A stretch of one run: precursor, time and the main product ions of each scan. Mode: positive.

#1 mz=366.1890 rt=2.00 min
110.0706 : 20;
116.0680 : 29;
120.0805 : 100;
129.1014 : 91;
136.0741 : 39;
212.1012 : 21;
245.1122 : 39;
249.0954 : 21;
254.1500 : 19;
351.1623 : 29

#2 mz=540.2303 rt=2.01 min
199.0688 : 9;
213.0861 : 22;
245.1128 : 66;
246.1160 : 11;
283.1023 : 10;
296.1222 : 19;
335.0858 : 9;
342.1649 : 100;
343.1685 : 11;
345.0755 : 11

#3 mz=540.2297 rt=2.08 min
197.1267 : 23;
213.0868 : 21;
245.1127 : 97;
278.1139 : 19;
283.1051 : 19;
317.0795 : 19;
335.0903 : 29;
342.1649 : 100;
345.0750 : 25;
363.0843 : 21

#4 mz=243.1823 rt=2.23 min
81.0718 : 7;
84.0798 : 15;
95.0855 : 6;
102.0907 : 100;
103.0925 : 8;
110.0718 : 12;
123.1164 : 29;
124.1187 : 10;
128.1072 : 10;
184.1701 : 8

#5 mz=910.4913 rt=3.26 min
229.1563 : 100;
230.1588 : 10;
514.2890 : 18

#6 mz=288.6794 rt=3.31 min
93.0447 : 5;
95.0606 : 6;
110.0713 : 100;
111.0739 : 6;
116.0704 : 20;
178.1343 : 61;
179.1366 : 9;
223.1563 : 33;
226.0615 : 6;
251.1512 : 15

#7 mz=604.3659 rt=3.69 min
132.0796 : 18;
166.0613 : 17;
169.1315 : 22;
183.1485 : 100;
201.1374 : 26;
202.1397 : 17;
211.1428 : 55;
229.1524 : 25;
249.1333 : 18;
392.2165 : 29

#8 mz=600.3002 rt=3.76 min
120.0788 : 10;
132.0797 : 55;
201.1377 : 100;
202.1401 : 12;
229.1329 : 50;
230.1360 : 10;
257.1274 : 67;
258.1303 : 12;
356.1791 : 14;
600.2989 : 11

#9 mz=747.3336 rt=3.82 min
129.1011 : 17;
147.1119 : 18;
183.1471 : 19;
211.1425 : 22;
229.1522 : 30;
244.1644 : 100;
245.1674 : 19;
357.1083 : 37;
360.1872 : 16;
747.3329 : 80

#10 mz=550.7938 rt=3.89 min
136.0754 : 40;
155.0820 : 34;
183.1493 : 32;
213.0880 : 17;
217.1343 : 25;
230.1143 : 100;
235.1442 : 23;
252.1336 : 18;
337.2240 : 35;
365.2193 : 23

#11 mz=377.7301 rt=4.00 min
169.1341 : 78;
170.1362 : 10;
183.1478 : 10;
184.1395 : 9;
197.1289 : 100;
198.1338 : 12;
263.1426 : 23;
294.1840 : 10;
296.1969 : 62;
297.2026 : 10

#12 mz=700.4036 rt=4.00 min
155.0804 : 39;
183.1501 : 40;
211.1456 : 37;
229.1553 : 100;
244.1298 : 28;
297.1925 : 29;
359.1750 : 28;
444.2607 : 51;
472.2583 : 41;
698.3898 : 30

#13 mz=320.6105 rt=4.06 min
136.0069 : 11;
167.0818 : 16;
227.9854 : 12;
245.9946 : 21;
251.0930 : 17;
260.0128 : 61;
274.0973 : 24;
278.0223 : 100;
290.0247 : 45;
308.0337 : 85

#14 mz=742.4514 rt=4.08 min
155.0824 : 33;
226.1576 : 18;
229.1552 : 100;
230.1585 : 15;
254.1507 : 51;
255.1543 : 13;
360.1917 : 17;
482.2981 : 36;
483.3028 : 12;
514.3047 : 21

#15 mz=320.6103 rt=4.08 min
172.0287 : 15;
186.0079 : 21;
230.0006 : 18;
245.9948 : 27;
248.0117 : 17;
260.0128 : 76;
274.0974 : 15;
278.0242 : 98;
290.0246 : 68;
308.0327 : 100

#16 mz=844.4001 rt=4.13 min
159.0925 : 43;
214.0975 : 36;
229.1546 : 100;
345.1698 : 32;
359.1353 : 21;
373.1667 : 25;
430.1742 : 25;
588.2551 : 30;
616.2507 : 39;
844.3984 : 40

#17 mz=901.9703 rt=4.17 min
86.0951 : 30;
201.1230 : 42;
229.1184 : 100;
233.1647 : 30;
258.1434 : 32;
342.2013 : 79;
433.2079 : 30;
519.2548 : 31;
645.3612 : 39;
746.4062 : 33

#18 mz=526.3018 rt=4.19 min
120.0804 : 80;
144.0788 : 72;
158.0815 : 75;
171.0911 : 100;
181.0985 : 69;
215.1398 : 99;
227.1566 : 98;
229.1551 : 94;
312.1692 : 80;
395.2271 : 69

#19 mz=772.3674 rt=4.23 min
120.0802 : 100;
169.1329 : 68;
183.1123 : 56;
197.1279 : 45;
201.0867 : 42;
201.1224 : 45;
330.1803 : 47;
360.1892 : 43;
552.2626 : 43;
672.3046 : 34

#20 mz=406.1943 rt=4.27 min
86.0944 : 20;
116.0676 : 18;
120.0813 : 43;
159.0942 : 23;
170.0580 : 21;
199.0900 : 22;
231.0927 : 19;
307.1261 : 100;
308.1295 : 29;
406.1941 : 82

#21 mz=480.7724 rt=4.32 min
120.0805 : 32;
129.1027 : 24;
201.1227 : 39;
205.0980 : 21;
215.1386 : 100;
229.1210 : 30;
258.1433 : 23;
281.1124 : 39;
376.1799 : 16;
433.2072 : 24

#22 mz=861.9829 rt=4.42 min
130.0630 : 8;
159.0910 : 8;
201.0880 : 6;
229.1542 : 100;
230.1561 : 19;
243.1349 : 8;
244.1308 : 9;
342.2374 : 10;
383.2304 : 7;
641.8326 : 7

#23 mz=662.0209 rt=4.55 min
86.0967 : 5;
130.0651 : 26;
159.0916 : 25;
183.1496 : 6;
226.1568 : 12;
229.1540 : 100;
230.1576 : 13;
233.0951 : 9;
261.0898 : 20;
374.1735 : 6

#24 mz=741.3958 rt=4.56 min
120.0798 : 35;
217.1337 : 93;
233.1648 : 19;
237.1237 : 33;
245.1286 : 100;
246.1299 : 20;
267.1492 : 22;
392.1965 : 32;
481.2430 : 90;
482.2469 : 27

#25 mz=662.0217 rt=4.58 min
129.1022 : 9;
130.0652 : 23;
159.0914 : 34;
183.1492 : 8;
226.1548 : 16;
229.1543 : 100;
230.1575 : 13;
233.0935 : 12;
261.0904 : 19;
374.1703 : 9

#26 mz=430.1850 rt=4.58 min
259.1176 : 16;
272.1353 : 23;
310.1482 : 38;
345.6663 : 19;
346.1691 : 22;
372.6719 : 15;
394.1939 : 100;
395.1948 : 16;
395.7016 : 15;
430.1845 : 71

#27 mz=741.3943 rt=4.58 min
120.0804 : 24;
217.1334 : 85;
218.1387 : 22;
233.1654 : 18;
237.1235 : 31;
245.1282 : 100;
246.1308 : 17;
384.1890 : 19;
392.1941 : 55;
481.2424 : 74

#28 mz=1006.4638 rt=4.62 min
183.1502 : 15;
199.1780 : 16;
213.0903 : 20;
215.1349 : 16;
326.2034 : 18;
331.1147 : 17;
365.2166 : 26;
538.2382 : 16;
684.3051 : 16;
1006.4626 : 100

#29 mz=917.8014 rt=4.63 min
136.0763 : 71;
159.0922 : 100;
182.0830 : 62;
183.1475 : 51;
211.1404 : 59;
242.1173 : 64;
261.0879 : 62;
326.2049 : 57;
772.3942 : 52;
797.4236 : 85

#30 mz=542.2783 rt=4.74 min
116.0691 : 63;
136.0749 : 84;
155.0813 : 54;
183.1488 : 87;
213.0864 : 100;
229.1546 : 75;
261.1338 : 60;
312.1569 : 58;
337.2185 : 55;
365.2178 : 84

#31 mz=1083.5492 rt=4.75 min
155.0811 : 9;
337.2253 : 16;
365.2189 : 14;
475.2179 : 11;
609.3353 : 11;
719.3314 : 12;
720.3333 : 7;
839.4313 : 8;
1055.5546 : 10;
1083.5505 : 100

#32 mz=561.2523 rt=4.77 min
116.0710 : 25;
120.0808 : 23;
255.1467 : 37;
345.6667 : 23;
394.1950 : 40;
394.6969 : 25;
441.2175 : 62;
525.2529 : 100;
525.7608 : 40;
561.2481 : 50

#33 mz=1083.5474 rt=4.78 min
136.0739 : 12;
337.2210 : 14;
365.2197 : 18;
369.2049 : 11;
475.2183 : 15;
609.3387 : 13;
676.3646 : 13;
677.3471 : 14;
719.3376 : 15;
1083.5425 : 100

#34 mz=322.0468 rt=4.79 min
186.0068 : 12;
215.0367 : 11;
227.9866 : 15;
245.9964 : 26;
248.0111 : 17;
260.0109 : 61;
278.0219 : 100;
290.0204 : 47;
308.0319 : 71;
322.0480 : 31

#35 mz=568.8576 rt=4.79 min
86.0943 : 26;
104.0519 : 46;
183.1503 : 76;
207.0787 : 45;
211.1443 : 100;
212.1504 : 28;
310.2133 : 27;
324.2261 : 79;
325.2350 : 34;
395.2650 : 47

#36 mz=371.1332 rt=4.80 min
95.0122 : 89;
146.0344 : 39;
169.0723 : 20;
214.0982 : 20;
229.0720 : 22;
231.1203 : 49;
257.0666 : 44;
325.1323 : 27;
327.1450 : 22;
371.1327 : 100

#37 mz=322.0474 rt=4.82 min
215.0322 : 14;
227.9837 : 18;
230.0017 : 13;
245.9956 : 29;
248.0111 : 18;
260.0109 : 64;
278.0204 : 80;
290.0219 : 56;
308.0320 : 100;
322.0464 : 44

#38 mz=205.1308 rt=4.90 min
79.0548 : 16;
101.0593 : 8;
103.0542 : 17;
105.0692 : 100;
106.0714 : 28;
135.9999 : 7;
136.0882 : 8;
146.0634 : 13;
185.0439 : 8;
195.0201 : 11

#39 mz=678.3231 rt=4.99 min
183.1492 : 49;
211.1435 : 28;
212.1454 : 14;
240.0429 : 12;
325.1277 : 100;
326.1352 : 16;
326.2047 : 16;
353.1247 : 51;
354.1239 : 15;
450.1759 : 22

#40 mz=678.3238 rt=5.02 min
183.1495 : 56;
184.1545 : 21;
211.1441 : 50;
325.1297 : 100;
326.1326 : 16;
326.2036 : 24;
353.1241 : 47;
354.1283 : 16;
355.1295 : 14;
450.1780 : 16

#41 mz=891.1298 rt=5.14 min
86.0983 : 38;
197.1260 : 35;
215.1380 : 46;
243.1342 : 47;
417.2467 : 41;
516.3112 : 62;
645.3480 : 100;
758.4314 : 36;
887.4733 : 67;
888.4853 : 61

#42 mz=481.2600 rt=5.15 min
110.0686 : 11;
156.0754 : 9;
169.1391 : 8;
199.0014 : 7;
215.1718 : 8;
219.0467 : 8;
231.1236 : 11;
399.2402 : 9;
435.2057 : 11;
481.2586 : 100

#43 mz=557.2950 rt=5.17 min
170.1186 : 18;
198.1118 : 19;
229.1514 : 19;
263.1394 : 100;
264.1124 : 34;
264.1409 : 14;
280.1443 : 16;
283.1073 : 17;
295.1627 : 31;
360.1908 : 74

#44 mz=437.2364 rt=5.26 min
120.0839 : 13;
146.0582 : 14;
194.0968 : 13;
197.8926 : 12;
206.9191 : 12;
223.1018 : 12;
223.1582 : 12;
233.1895 : 18;
321.1199 : 13;
437.2359 : 100

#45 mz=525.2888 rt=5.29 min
100.0534 : 13;
129.1012 : 10;
172.0983 : 14;
229.0765 : 11;
349.1688 : 10;
391.9697 : 10;
451.2290 : 12;
493.6640 : 10;
501.1918 : 9;
525.2889 : 100

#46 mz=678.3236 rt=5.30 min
183.1495 : 52;
211.1442 : 64;
212.1451 : 15;
240.0378 : 26;
258.0515 : 25;
325.1289 : 100;
326.1313 : 18;
326.2071 : 17;
353.1225 : 67;
354.1242 : 16

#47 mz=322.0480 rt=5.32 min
215.0328 : 19;
227.9859 : 19;
230.0049 : 14;
245.9955 : 29;
248.0096 : 25;
260.0100 : 83;
278.0218 : 82;
290.0210 : 78;
308.0311 : 100;
322.0473 : 35

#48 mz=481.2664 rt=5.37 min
154.0255 : 7;
161.0977 : 15;
163.1083 : 7;
174.9927 : 6;
186.1189 : 10;
188.0704 : 23;
299.1447 : 7;
313.9418 : 7;
321.1358 : 6;
481.2609 : 100

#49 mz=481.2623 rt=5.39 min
131.0934 : 9;
146.0602 : 11;
176.1147 : 8;
213.0512 : 9;
228.1867 : 8;
245.0597 : 9;
247.0771 : 10;
422.4006 : 9;
464.0323 : 9;
481.2604 : 100

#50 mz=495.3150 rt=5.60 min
81.0324 : 19;
109.0266 : 18;
127.0392 : 23;
187.0596 : 100;
188.0643 : 14;
205.2002 : 26;
223.2042 : 34;
241.2148 : 18;
331.2127 : 15;
339.3914 : 15

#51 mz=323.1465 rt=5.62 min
215.0343 : 19;
227.9861 : 16;
245.9954 : 29;
260.0101 : 79;
261.0004 : 11;
278.0220 : 89;
290.0211 : 60;
308.0315 : 100;
309.0311 : 13;
323.1461 : 58

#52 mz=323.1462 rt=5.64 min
186.0081 : 21;
215.0362 : 22;
227.9837 : 31;
230.0004 : 20;
245.9952 : 44;
260.0092 : 67;
278.0217 : 84;
290.0216 : 64;
308.0310 : 100;
323.1443 : 49

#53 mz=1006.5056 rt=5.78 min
126.0550 : 15;
138.0547 : 16;
168.0651 : 17;
186.0761 : 25;
204.0869 : 100;
205.0903 : 10;
366.1394 : 77;
367.1412 : 16

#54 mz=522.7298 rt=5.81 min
126.0508 : 29;
138.0549 : 100;
144.0658 : 50;
158.9953 : 47;
168.0647 : 54;
186.0739 : 41;
204.0855 : 31;
317.2036 : 31;
366.1363 : 32;
517.2643 : 33

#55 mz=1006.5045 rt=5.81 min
126.0550 : 16;
138.0536 : 20;
168.0645 : 16;
186.0755 : 32;
204.0863 : 100;
205.0896 : 8;
366.1393 : 66;
367.1405 : 12

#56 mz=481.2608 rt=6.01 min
87.0432 : 10;
135.0788 : 9;
172.0953 : 28;
179.0312 : 7;
225.1135 : 9;
253.1111 : 9;
254.0966 : 14;
287.1317 : 12;
308.8733 : 8;
481.2601 : 100

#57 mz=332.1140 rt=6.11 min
136.9318 : 100;
154.9395 : 35;
210.9659 : 47;
216.8968 : 73;
234.9092 : 66;
252.9185 : 41;
270.9301 : 34;
272.9224 : 59;
290.9331 : 81;
308.9431 : 61

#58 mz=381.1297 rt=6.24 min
112.9911 : 8;
113.0841 : 8;
121.9126 : 8;
200.0882 : 8;
219.1733 : 9;
243.0629 : 8;
331.2175 : 11;
333.7462 : 8;
343.1884 : 14;
381.1277 : 100

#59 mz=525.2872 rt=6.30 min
111.0639 : 8;
138.0545 : 7;
157.1148 : 10;
172.1004 : 8;
231.0997 : 7;
335.1521 : 13;
353.1870 : 7;
434.7914 : 9;
484.5467 : 7;
525.2872 : 100

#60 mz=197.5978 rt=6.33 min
129.0653 : 16;
133.1013 : 27;
147.0801 : 39;
148.0636 : 49;
156.0794 : 55;
157.0702 : 43;
161.1307 : 18;
165.0858 : 100;
177.0849 : 22;
189.0586 : 48

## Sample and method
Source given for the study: environmental samples
Mass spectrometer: maXis
Preparation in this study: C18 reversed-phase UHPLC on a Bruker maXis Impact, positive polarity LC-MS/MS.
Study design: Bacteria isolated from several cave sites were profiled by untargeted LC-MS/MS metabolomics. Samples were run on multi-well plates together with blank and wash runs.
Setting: cave
Material: bacterial isolate
Title: Cave Bacteria Metabolic Profiling
Accession: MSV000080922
